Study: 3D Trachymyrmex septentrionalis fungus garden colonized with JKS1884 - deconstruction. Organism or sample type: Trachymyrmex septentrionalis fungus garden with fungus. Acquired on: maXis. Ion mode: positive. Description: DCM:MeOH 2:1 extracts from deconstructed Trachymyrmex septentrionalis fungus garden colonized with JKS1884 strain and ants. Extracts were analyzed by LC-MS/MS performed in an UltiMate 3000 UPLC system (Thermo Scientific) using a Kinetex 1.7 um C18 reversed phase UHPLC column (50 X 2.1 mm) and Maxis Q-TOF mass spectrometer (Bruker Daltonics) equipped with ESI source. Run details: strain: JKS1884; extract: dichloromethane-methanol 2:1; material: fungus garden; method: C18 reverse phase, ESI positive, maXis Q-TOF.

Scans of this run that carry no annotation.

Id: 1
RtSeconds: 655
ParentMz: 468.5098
m/z       intensity
-------------------
466.5320  1.000
296.2930  0.799
272.2929  0.691
314.3019  0.382
300.3269  0.250
267.2697  0.146
315.3015  0.139
298.3083  0.129
340.3927  0.112
297.2971  0.096
END

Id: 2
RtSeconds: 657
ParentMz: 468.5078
m/z       intensity
-------------------
466.5347  1.000
272.2974  0.703
314.3055  0.619
296.2933  0.608
300.3253  0.370
356.3872  0.226
338.3782  0.210
340.3927  0.207
273.3019  0.199
267.2621  0.172
END

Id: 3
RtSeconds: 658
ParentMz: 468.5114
m/z       intensity
-------------------
466.5354  1.000
272.2938  0.701
296.2950  0.596
314.3008  0.414
298.3093  0.231
338.3801  0.201
300.3251  0.200
356.3943  0.185
340.3886  0.181
315.3043  0.097
END

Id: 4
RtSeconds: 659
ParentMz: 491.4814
m/z       intensity
-------------------
242.2823  1.000
489.3554  0.786
336.7990  0.519
472.3269  0.473
291.1409  0.466
123.1168  0.458
156.1021  0.435
242.0845  0.427
318.1715  0.420
END

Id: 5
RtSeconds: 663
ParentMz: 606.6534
m/z       intensity
-------------------
606.6559  1.000
267.2649  0.123
323.3292  0.096
356.3846  0.059
590.6537  0.059
352.3931  0.057
340.3918  0.056
296.3323  0.056
300.3273  0.052
604.6601  0.051
END

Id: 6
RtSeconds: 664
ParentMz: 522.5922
m/z       intensity
-------------------
522.5933  1.000
296.3288  0.135
284.3264  0.081
268.3065  0.075
239.2374  0.074
520.5757  0.068
270.3145  0.054
324.3273  0.041
323.3344  0.038
506.5692  0.033
END

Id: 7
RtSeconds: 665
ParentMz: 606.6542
m/z       intensity
-------------------
606.6516  1.000
267.2656  0.100
352.3920  0.082
323.3330  0.068
604.6270  0.064
296.3316  0.058
340.3947  0.047
328.3574  0.042
356.3860  0.041
604.6891  0.037
END

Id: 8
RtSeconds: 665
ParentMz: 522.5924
m/z       intensity
-------------------
522.5916  1.000
323.3280  0.086
268.2981  0.051
270.3120  0.042
520.5760  0.042
296.3314  0.041
267.2725  0.037
370.3660  0.033
284.3267  0.030
324.3448  0.029
END

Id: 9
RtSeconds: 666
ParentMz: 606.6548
m/z       intensity
-------------------
606.6530  1.000
267.2673  0.083
328.3615  0.047
296.3284  0.045
268.2692  0.043
604.6714  0.035
604.6368  0.034
282.3223  0.033
324.3190  0.027
352.3587  0.026
END

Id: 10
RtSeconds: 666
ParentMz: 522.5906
m/z       intensity
-------------------
522.5901  1.000
323.3279  0.145
296.3306  0.115
268.2952  0.112
520.5892  0.075
270.3117  0.061
95.0892   0.041
356.3835  0.041
267.2663  0.039
239.2303  0.029
END

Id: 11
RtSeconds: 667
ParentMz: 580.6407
m/z       intensity
-------------------
578.6299  1.000
580.6357  0.627
300.3262  0.332
324.3600  0.175
301.3310  0.124
267.2710  0.100
562.6152  0.088
282.3145  0.078
384.4221  0.072
356.3850  0.068
END

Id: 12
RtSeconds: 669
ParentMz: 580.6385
m/z       intensity
-------------------
578.6315  1.000
580.6351  0.875
300.3264  0.282
324.3642  0.152
267.2664  0.100
282.3241  0.098
326.3766  0.090
284.3315  0.081
239.2393  0.070
268.2720  0.066
END
